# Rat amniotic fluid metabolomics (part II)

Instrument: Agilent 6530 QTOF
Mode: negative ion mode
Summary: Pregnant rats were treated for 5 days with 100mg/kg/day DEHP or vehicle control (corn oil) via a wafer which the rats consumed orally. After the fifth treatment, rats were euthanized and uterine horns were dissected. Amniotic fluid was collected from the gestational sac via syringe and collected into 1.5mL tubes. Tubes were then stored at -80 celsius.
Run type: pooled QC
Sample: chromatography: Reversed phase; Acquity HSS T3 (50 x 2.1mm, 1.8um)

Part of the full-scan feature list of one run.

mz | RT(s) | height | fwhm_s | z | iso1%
938.655 | 1354 | 1.6e3 | 3 | - | -
473.322 | 1354 | 1.5e3 | 8 | - | -
426.172 | 1354 | 5.6e3 | 4 | 1 | 39
599.342 | 1354 | 2.9e3 | 5 | 1 | 41
407.153 | 1354 | 1.9e3 | 3 | 1 | 42
494.383 | 1354 | 1.6e3 | 6 | - | -
482.337 | 1354 | 1.5e3 | 4 | - | -
934.671 | 1354 | 1.4e3 | 3 | - | -
726.456 | 1355 | 8.3e3 | 3 | 1 | 42
485.379 | 1355 | 5.0e3 | 4 | 1 | 33
694.428 | 1355 | 3.9e3 | 4 | 1 | 46
451.163 | 1355 | 3.6e3 | 4 | 1 | 33
716.425 | 1355 | 1.8e3 | 4 | - | -
381.091 | 1355 | 1.6e3 | 3 | - | -
382.146 | 1355 | 5.8e3 | 6 | - | -
401.148 | 1355 | 5.0e3 | 6 | 1 | 22
760.585 | 1355 | 4.2e3 | 3 | 1 | 50
98.939 | 1355 | 3.6e3 | 15 | - | -
391.123 | 1355 | 2.5e3 | 6 | - | -
393.119 | 1355 | 1.9e3 | 5 | - | -
542.338 | 1356 | 9.5e3 | 3 | 1 | 33
297.243 | 1356 | 6.1e3 | 6 | 1 | 23
620.356 | 1356 | 4.9e3 | 3 | - | -
583.492 | 1356 | 3.4e3 | 3 | 1 | 39
136.892 | 1356 | 2.7e3 | 13 | - | -
624.302 | 1356 | 1.9e3 | 3 | - | -
341.143 | 1356 | 1.6e3 | 3 | - | -
119.909 | 1356 | 1.5e3 | 4 | - | -
369.242 | 1356 | 7.3e3 | 6 | - | -
469.362 | 1356 | 6.2e3 | 4 | 1 | 30
128.950 | 1356 | 4.2e3 | 14 | - | -
370.241 | 1356 | 2.1e3 | 4 | - | -
115.921 | 1356 | 2.0e3 | 12 | - | -
248.963 | 1356 | 1.5e3 | 8 | - | -
409.299 | 1356 | 1.5e3 | 3 | - | -
609.481 | 1357 | 2.9e3 | 3 | - | -
449.322 | 1357 | 2.2e3 | 5 | - | -
425.325 | 1357 | 1.9e3 | 9 | - | -
285.244 | 1357 | 3.1e3 | 4 | - | -
438.332 | 1357 | 2.9e3 | 7 | - | -
766.306 | 1357 | 2.4e3 | 2 | - | -
255.231 | 1357 | 2.3e3 | 4 | - | -
521.392 | 1357 | 2.1e3 | 4 | - | -
495.387 | 1357 | 2.0e3 | 4 | - | -
715.456 | 1357 | 1.9e3 | 3 | - | -
705.341 | 1357 | 1.5e3 | 2 | - | -
341.273 | 1357 | 1.4e3 | 4 | - | -
654.308 | 1358 | 1.0e4 | 5 | - | -
698.320 | 1358 | 6.5e3 | 3 | 1 | 34
640.295 | 1358 | 4.7e3 | 5 | 1 | 38
450.304 | 1358 | 4.4e3 | 3 | - | -
285.242 | 1358 | 2.4e3 | 4 | - | -
587.504 | 1358 | 5.5e3 | 2 | 1 | 35
573.489 | 1358 | 3.3e3 | 3 | 1 | 39
309.204 | 1358 | 3.3e3 | 4 | - | -
548.298 | 1358 | 2.6e3 | 5 | - | -
370.147 | 1358 | 1.8e3 | 4 | - | -
656.313 | 1358 | 1.7e3 | 4 | - | -
508.344 | 1359 | 5.8e3 | 3 | - | -
725.484 | 1359 | 5.3e3 | 3 | 1 | 51
287.223 | 1359 | 2.3e3 | 4 | - | -
765.572 | 1359 | 1.4e3 | 3 | - | -
415.321 | 1359 | 8.3e3 | 3 | 1 | 35
385.332 | 1359 | 5.4e3 | 3 | - | -
611.484 | 1359 | 2.3e3 | 5 | - | -
747.592 | 1359 | 1.5e3 | 2 | - | -
659.506 | 1360 | 9.6e3 | 3 | 1 | 47
673.522 | 1360 | 5.0e3 | 2 | 1 | 53
938.683 | 1360 | 2.5e3 | 3 | 1 | 76
283.246 | 1360 | 5.1e3 | 3 | - | -
677.456 | 1360 | 4.7e3 | 2 | - | -
967.641 | 1361 | 1.1e4 | 2 | 1 | 68
299.258 | 1361 | 8.2e3 | 3 | - | -
714.399 | 1361 | 7.0e3 | 2 | - | -
427.161 | 1361 | 5.2e3 | 3 | - | -
734.421 | 1361 | 5.2e3 | 3 | - | -
894.584 | 1361 | 4.9e3 | 2 | - | -
476.187 | 1361 | 4.5e3 | 3 | 1 | 45
735.419 | 1361 | 4.2e3 | 3 | - | -
994.642 | 1361 | 2.9e3 | 2 | - | -
428.163 | 1361 | 2.6e3 | 4 | - | -
385.193 | 1361 | 2.6e3 | 3 | - | -
971.635 | 1361 | 2.0e3 | 2 | - | -
944.641 | 1361 | 6.6e3 | 3 | - | -
925.657 | 1361 | 3.6e3 | 2 | - | -
685.400 | 1361 | 3.3e3 | 3 | - | -
439.207 | 1361 | 3.0e3 | 3 | - | -
966.678 | 1361 | 2.9e3 | 4 | - | -
638.506 | 1361 | 2.5e3 | 3 | - | -
446.144 | 1361 | 2.1e3 | 4 | - | -
724.407 | 1361 | 2.1e3 | 3 | - | -
988.707 | 1361 | 1.9e3 | 6 | 1 | 65
942.670 | 1361 | 1.7e3 | 3 | - | -
507.367 | 1362 | 1.0e4 | 3 | 1 | 38
395.314 | 1362 | 1.0e4 | 3 | 1 | 29
919.633 | 1362 | 9.9e3 | 3 | 1 | 63
467.365 | 1362 | 7.9e3 | 6 | - | -
945.644 | 1362 | 7.4e3 | 4 | 1 | 58
437.339 | 1362 | 7.4e3 | 3 | 1 | 33
533.385 | 1362 | 6.7e3 | 4 | 1 | 41
407.315 | 1362 | 6.5e3 | 3 | 1 | 30
711.418 | 1362 | 5.3e3 | 5 | 1 | 47
466.166 | 1362 | 5.1e3 | 4 | - | -
487.342 | 1362 | 5.1e3 | 7 | 1 | 35
901.657 | 1362 | 4.8e3 | 3 | 1 | 69
402.293 | 1362 | 4.5e3 | 2 | - | -
477.352 | 1362 | 4.3e3 | 4 | - | -
870.583 | 1362 | 4.2e3 | 4 | 1 | 51
682.392 | 1362 | 4.0e3 | 3 | 1 | 52
494.391 | 1362 | 3.6e3 | 4 | - | -
475.343 | 1362 | 3.6e3 | 5 | 1 | 45
353.202 | 1362 | 3.0e3 | 4 | - | -
438.196 | 1362 | 3.0e3 | 2 | - | -
275.168 | 1362 | 2.9e3 | 4 | - | -
565.436 | 1362 | 2.9e3 | 5 | - | -
514.409 | 1362 | 2.8e3 | 4 | - | -
442.155 | 1362 | 2.6e3 | 4 | - | -
907.673 | 1362 | 2.3e3 | 3 | - | -
455.331 | 1362 | 2.0e3 | 7 | - | -
449.327 | 1362 | 2.0e3 | 7 | - | -
473.327 | 1362 | 2.0e3 | 3 | - | -
463.007 | 1362 | 2.0e3 | 4 | - | -
406.303 | 1362 | 1.7e3 | 4 | - | -
665.409 | 1362 | 1.6e3 | 2 | - | -
478.345 | 1362 | 1.6e3 | 3 | - | -
436.316 | 1362 | 1.6e3 | 5 | - | -
603.419 | 1362 | 1.4e3 | 4 | - | -
440.077 | 1362 | 1.1e4 | 3 | - | -
895.630 | 1362 | 1.0e4 | 3 | 1 | 66
436.124 | 1362 | 9.5e3 | 3 | 1 | 30
417.301 | 1362 | 9.5e3 | 3 | 1 | 31
658.391 | 1362 | 9.4e3 | 3 | 1 | 59
686.420 | 1362 | 9.2e3 | 4 | 1 | 59
442.072 | 1362 | 8.8e3 | 3 | 1 | 27
483.365 | 1362 | 8.7e3 | 5 | 1 | 29
452.186 | 1362 | 8.6e3 | 4 | 1 | 42
424.152 | 1362 | 8.2e3 | 4 | 1 | 36
117.929 | 1362 | 7.0e3 | 3 | - | -
191.860 | 1362 | 6.6e3 | 3 | - | -
479.344 | 1362 | 6.2e3 | 3 | - | -
521.407 | 1362 | 5.4e3 | 3 | 1 | 41
377.165 | 1362 | 4.5e3 | 4 | - | -
215.032 | 1362 | 4.5e3 | 4 | - | -
277.147 | 1362 | 4.2e3 | 6 | - | -
551.399 | 1362 | 4.1e3 | 3 | - | -
545.416 | 1362 | 3.7e3 | 4 | 1 | 40
563.428 | 1362 | 3.4e3 | 3 | - | -
640.403 | 1362 | 3.2e3 | 3 | - | -
700.398 | 1362 | 3.2e3 | 4 | 1 | 68
114.934 | 1362 | 3.1e3 | 3 | - | -
110.976 | 1362 | 2.6e3 | 3 | - | -
179.056 | 1362 | 2.5e3 | 4 | - | -
496.399 | 1362 | 2.1e3 | 4 | - | -
664.402 | 1362 | 2.1e3 | 4 | - | -
594.472 | 1362 | 2.0e3 | 5 | - | -
456.140 | 1362 | 2.0e3 | 3 | - | -
447.152 | 1362 | 1.9e3 | 3 | - | -
377.444 | 1362 | 1.7e3 | 4 | - | -
623.447 | 1362 | 1.6e3 | 5 | - | -
525.397 | 1362 | 1.6e3 | 4 | - | -
397.227 | 1362 | 1.6e3 | 4 | - | -
877.660 | 1363 | 1.0e4 | 3 | 1 | 60
193.857 | 1363 | 7.2e3 | 3 | - | -
415.207 | 1363 | 6.2e3 | 5 | - | -
661.400 | 1363 | 5.2e3 | 4 | 1 | 48
153.868 | 1363 | 4.2e3 | 4 | - | -
883.674 | 1363 | 3.8e3 | 2 | 1 | 58
414.128 | 1363 | 3.5e3 | 3 | - | -
494.107 | 1363 | 3.4e3 | 4 | - | -
736.382 | 1363 | 2.9e3 | 3 | 1 | 51
155.865 | 1363 | 2.6e3 | 3 | - | -
752.397 | 1363 | 2.3e3 | 3 | - | -
732.427 | 1363 | 2.1e3 | 3 | 1 | 56
501.330 | 1363 | 1.9e3 | 6 | - | -
411.317 | 1363 | 1.8e3 | 4 | - | -
378.160 | 1363 | 1.7e3 | 3 | - | -
163.898 | 1363 | 1.6e3 | 8 | - | -
447.335 | 1363 | 1.5e3 | 4 | - | -
594.379 | 1363 | 6.8e3 | 4 | 1 | 46
694.430 | 1363 | 3.9e3 | 4 | - | -
433.174 | 1363 | 3.5e3 | 3 | - | -
492.117 | 1363 | 2.7e3 | 2 | - | -
502.170 | 1363 | 2.2e3 | 3 | - | -
750.390 | 1363 | 2.2e3 | 2 | - | -
488.164 | 1363 | 2.0e3 | 4 | - | -
504.169 | 1363 | 1.7e3 | 3 | - | -
696.434 | 1363 | 1.5e3 | 3 | - | -
409.189 | 1364 | 9.7e3 | 5 | 1 | 27
407.105 | 1364 | 2.5e3 | 4 | - | -
708.440 | 1364 | 2.1e3 | 4 | - | -
394.184 | 1364 | 1.9e3 | 4 | - | -
709.436 | 1364 | 1.6e3 | 4 | - | -
408.160 | 1364 | 4.0e3 | 6 | - | -
485.331 | 1364 | 3.0e3 | 4 | - | -
477.179 | 1364 | 2.9e3 | 6 | - | -
399.326 | 1365 | 6.0e3 | 2 | - | -
569.448 | 1365 | 3.2e3 | 2 | - | -
417.138 | 1365 | 2.7e3 | 3 | - | -
599.505 | 1365 | 2.0e3 | 3 | - | -
445.209 | 1366 | 1.8e3 | 5 | - | -
552.370 | 1367 | 6.5e3 | 3 | - | -
397.235 | 1367 | 5.5e3 | 3 | - | -
174.955 | 1367 | 4.6e3 | 7 | - | -
661.520 | 1367 | 2.9e3 | 5 | 1 | 58
398.236 | 1367 | 2.8e3 | 3 | - | -
640.355 | 1367 | 2.5e3 | 3 | - | -
459.207 | 1367 | 2.3e3 | 6 | - | -
564.248 | 1367 | 1.7e3 | 2 | - | -
587.430 | 1367 | 1.6e3 | 3 | - | -
589.448 | 1367 | 6.2e3 | 3 | - | -
637.344 | 1368 | 9.3e3 | 4 | - | -
450.165 | 1368 | 5.3e3 | 5 | 1 | 39
545.260 | 1368 | 3.2e3 | 5 | - | -
620.345 | 1368 | 3.1e3 | 5 | - | -
453.177 | 1368 | 3.0e3 | 6 | - | -
529.285 | 1368 | 2.7e3 | 3 | - | -
659.327 | 1368 | 1.5e3 | 3 | - | -
553.413 | 1369 | 6.2e3 | 3 | - | -
528.259 | 1369 | 3.8e3 | 5 | - | -
441.370 | 1369 | 3.1e3 | 4 | - | -
431.190 | 1369 | 2.8e3 | 9 | - | -
849.595 | 1369 | 2.7e3 | 3 | 1 | 50
488.161 | 1369 | 2.5e3 | 5 | - | -
494.107 | 1369 | 2.5e3 | 4 | - | -
714.380 | 1369 | 2.5e3 | 3 | - | -
490.154 | 1369 | 2.4e3 | 3 | - | -
739.516 | 1369 | 2.2e3 | 4 | 1 | 59
382.179 | 1369 | 2.2e3 | 3 | - | -
626.308 | 1369 | 1.7e3 | 2 | - | -
887.559 | 1369 | 9.5e3 | 4 | 1 | 29
610.392 | 1369 | 9.5e3 | 3 | - | -
805.660 | 1369 | 9.3e3 | 3 | 1 | 54
343.223 | 1369 | 9.0e3 | 3 | - | -
637.522 | 1369 | 7.7e3 | 2 | - | -
583.466 | 1369 | 7.7e3 | 3 | 1 | 42
397.331 | 1369 | 6.1e3 | 4 | 1 | 29
437.330 | 1369 | 6.0e3 | 3 | 1 | 32
547.435 | 1369 | 6.0e3 | 6 | - | -
475.353 | 1369 | 5.3e3 | 3 | - | -
683.464 | 1369 | 5.2e3 | 3 | - | -
610.464 | 1369 | 5.0e3 | 4 | - | -
384.162 | 1369 | 4.9e3 | 4 | - | -
442.165 | 1369 | 4.5e3 | 5 | 1 | 41
477.358 | 1369 | 4.5e3 | 3 | - | -
684.455 | 1369 | 4.3e3 | 2 | - | -
371.237 | 1369 | 4.1e3 | 5 | - | -
685.460 | 1369 | 3.7e3 | 2 | - | -
114.934 | 1369 | 3.6e3 | 3 | - | -
670.431 | 1369 | 3.5e3 | 3 | - | -
652.400 | 1369 | 3.4e3 | 3 | 1 | 67
363.212 | 1369 | 2.9e3 | 3 | - | -
420.070 | 1369 | 2.7e3 | 3 | - | -
811.673 | 1369 | 2.7e3 | 3 | - | -
501.340 | 1369 | 2.5e3 | 4 | - | -
581.441 | 1369 | 2.4e3 | 3 | - | -
354.163 | 1369 | 2.3e3 | 4 | - | -
386.192 | 1369 | 2.1e3 | 5 | - | -
371.159 | 1369 | 2.1e3 | 3 | - | -
807.511 | 1369 | 1.8e3 | 5 | 1 | 71
381.108 | 1369 | 1.8e3 | 4 | - | -
142.929 | 1369 | 1.7e3 | 11 | - | -
377.444 | 1369 | 1.7e3 | 4 | - | -
835.543 | 1369 | 1.6e3 | 3 | - | -
833.592 | 1369 | 1.5e3 | 4 | - | -
295.225 | 1369 | 1.5e3 | 2 | - | -
745.527 | 1369 | 1.5e3 | 3 | - | -
428.188 | 1370 | 1.1e4 | 3 | 1 | 40
412.124 | 1370 | 9.3e3 | 4 | 1 | 31
609.472 | 1370 | 9.2e3 | 3 | - | -
400.156 | 1370 | 8.9e3 | 4 | 1 | 34
373.236 | 1370 | 8.6e3 | 3 | - | -
117.929 | 1370 | 8.0e3 | 3 | - | -
191.861 | 1370 | 7.5e3 | 3 | - | -
416.079 | 1370 | 7.3e3 | 3 | 1 | 25
563.430 | 1370 | 7.2e3 | 3 | 1 | 40
479.372 | 1370 | 7.2e3 | 3 | 1 | 32
193.857 | 1370 | 6.7e3 | 3 | - | -
409.331 | 1370 | 6.7e3 | 6 | 1 | 34
651.534 | 1370 | 6.4e3 | 2 | 1 | 56
215.033 | 1370 | 6.1e3 | 3 | - | -
342.232 | 1370 | 5.6e3 | 3 | - | -
495.397 | 1370 | 5.5e3 | 3 | - | -
873.645 | 1370 | 5.3e3 | 3 | 1 | 64
424.148 | 1370 | 5.0e3 | 4 | 1 | 38
118.927 | 1370 | 5.0e3 | 3 | - | -
644.409 | 1370 | 4.9e3 | 3 | - | -
823.633 | 1370 | 4.6e3 | 4 | 1 | 66
353.180 | 1370 | 4.3e3 | 3 | - | -
418.154 | 1370 | 4.2e3 | 4 | - | -
507.371 | 1370 | 4.2e3 | 3 | 1 | 37
442.168 | 1370 | 4.1e3 | 4 | - | -
372.141 | 1370 | 4.1e3 | 3 | - | -
663.416 | 1370 | 4.0e3 | 4 | - | -
531.367 | 1370 | 3.5e3 | 3 | - | -
612.459 | 1370 | 3.2e3 | 3 | - | -
115.921 | 1370 | 3.1e3 | 11 | - | -
622.361 | 1370 | 2.8e3 | 6 | - | -
195.853 | 1370 | 2.6e3 | 3 | - | -
380.273 | 1370 | 2.5e3 | 7 | - | -
275.169 | 1370 | 2.5e3 | 3 | - | -
409.169 | 1370 | 2.5e3 | 4 | - | -
217.030 | 1370 | 2.4e3 | 3 | - | -
633.473 | 1370 | 2.3e3 | 4 | - | -
542.288 | 1370 | 2.2e3 | 3 | - | -
269.246 | 1370 | 2.1e3 | 3 | - | -
722.446 | 1370 | 2.1e3 | 5 | 1 | 56
420.154 | 1370 | 1.7e3 | 4 | - | -
864.570 | 1370 | 1.7e3 | 4 | - | -
422.154 | 1370 | 1.6e3 | 3 | - | -
406.176 | 1370 | 1.6e3 | 4 | - | -
572.282 | 1370 | 1.5e3 | 6 | - | -
848.645 | 1370 | 1.5e3 | 3 | - | -
483.319 | 1370 | 8.1e3 | 4 | - | -
242.176 | 1370 | 7.1e3 | 3 | - | -
490.359 | 1370 | 7.1e3 | 7 | - | -
554.387 | 1370 | 6.8e3 | 3 | 1 | 51
497.388 | 1370 | 4.8e3 | 4 | 1 | 34
278.152 | 1370 | 4.5e3 | 3 | - | -
390.128 | 1370 | 3.1e3 | 4 | - | -
726.392 | 1370 | 3.1e3 | 4 | 1 | 45
605.439 | 1370 | 2.9e3 | 6 | - | -
669.429 | 1370 | 2.7e3 | 4 | - | -
387.206 | 1370 | 2.7e3 | 2 | - | -
530.276 | 1370 | 2.6e3 | 10 | - | -
504.345 | 1370 | 1.9e3 | 5 | - | -
463.008 | 1370 | 1.8e3 | 4 | - | -
468.570 | 1370 | 1.8e3 | 4 | - | -
455.318 | 1370 | 1.7e3 | 6 | - | -
712.399 | 1370 | 1.5e3 | 2 | - | -
283.262 | 1370 | 1.5e3 | 6 | - | -
385.191 | 1371 | 8.2e3 | 6 | - | -
503.347 | 1371 | 7.1e3 | 3 | 1 | 27
550.298 | 1371 | 4.2e3 | 4 | - | -
567.295 | 1371 | 4.0e3 | 4 | - | -
153.869 | 1371 | 3.7e3 | 10 | - | -
586.267 | 1371 | 2.5e3 | 5 | - | -
155.865 | 1371 | 2.5e3 | 11 | - | -
617.321 | 1371 | 1.8e3 | 3 | - | -
761.557 | 1371 | 1.7e3 | 2 | - | -
508.125 | 1371 | 1.7e3 | 8 | - | -
506.142 | 1371 | 1.6e3 | 5 | - | -
615.454 | 1371 | 4.2e3 | 5 | - | -
464.181 | 1371 | 2.5e3 | 9 | - | -
383.106 | 1371 | 1.9e3 | 4 | - | -
587.265 | 1371 | 1.6e3 | 7 | - | -
547.292 | 1371 | 1.5e3 | 5 | - | -
385.103 | 1372 | 1.6e3 | 3 | - | -
689.415 | 1372 | 1.4e3 | 5 | - | -
752.408 | 1373 | 3.9e3 | 5 | - | -
710.462 | 1373 | 3.5e3 | 5 | - | -
496.121 | 1373 | 2.3e3 | 5 | - | -
674.390 | 1373 | 2.2e3 | 3 | - | -
929.636 | 1373 | 1.8e3 | 4 | - | -
385.252 | 1373 | 1.5e3 | 9 | - | -
442.094 | 1374 | 1.1e4 | 4 | - | -
426.171 | 1374 | 8.5e3 | 5 | 1 | 34
193.857 | 1374 | 7.1e3 | 4 | - | -
413.361 | 1374 | 6.6e3 | 3 | - | -
407.348 | 1374 | 4.3e3 | 2 | - | -
416.143 | 1374 | 4.3e3 | 5 | - | -
481.352 | 1374 | 3.9e3 | 4 | - | -
458.152 | 1374 | 3.4e3 | 4 | 1 | 46
835.538 | 1374 | 2.7e3 | 5 | - | -
681.439 | 1374 | 2.5e3 | 4 | - | -
707.460 | 1374 | 2.4e3 | 3 | 1 | 49
407.191 | 1374 | 2.3e3 | 5 | - | -
431.335 | 1374 | 2.0e3 | 4 | - | -
619.454 | 1374 | 1.9e3 | 4 | - | -
899.669 | 1374 | 1.8e3 | 3 | - | -
391.463 | 1374 | 1.7e3 | 12 | - | -
911.645 | 1374 | 1.7e3 | 4 | - | -
767.544 | 1374 | 1.7e3 | 4 | - | -
132.867 | 1374 | 1.5e3 | 8 | - | -
615.498 | 1374 | 1.1e4 | 3 | - | -
444.088 | 1374 | 9.9e3 | 4 | - | -
117.929 | 1374 | 8.9e3 | 4 | - | -
355.265 | 1374 | 8.5e3 | 2 | - | -
191.860 | 1374 | 7.6e3 | 4 | - | -
533.387 | 1374 | 7.4e3 | 4 | 1 | 36
509.384 | 1374 | 7.2e3 | 3 | - | -
951.694 | 1374 | 7.2e3 | 4 | 1 | 60
523.432 | 1374 | 7.1e3 | 4 | 1 | 35
417.222 | 1374 | 7.1e3 | 5 | 1 | 26
215.033 | 1374 | 6.4e3 | 4 | - | -
889.722 | 1374 | 6.4e3 | 3 | 1 | 66
379.178 | 1374 | 6.0e3 | 4 | - | -
468.182 | 1374 | 5.7e3 | 4 | 1 | 35
398.157 | 1374 | 5.5e3 | 4 | - | -
444.170 | 1374 | 4.8e3 | 4 | - | -
665.429 | 1374 | 4.8e3 | 5 | 1 | 50
118.927 | 1374 | 4.6e3 | 4 | - | -
543.405 | 1374 | 4.6e3 | 4 | 1 | 48
704.428 | 1374 | 4.5e3 | 4 | 1 | 66
410.177 | 1374 | 4.4e3 | 5 | - | -
325.185 | 1374 | 4.3e3 | 4 | - | -
507.370 | 1374 | 4.0e3 | 2 | - | -
439.350 | 1374 | 3.8e3 | 4 | - | -
114.934 | 1374 | 3.6e3 | 3 | - | -
644.435 | 1374 | 3.6e3 | 3 | - | -
487.340 | 1374 | 3.3e3 | 3 | - | -
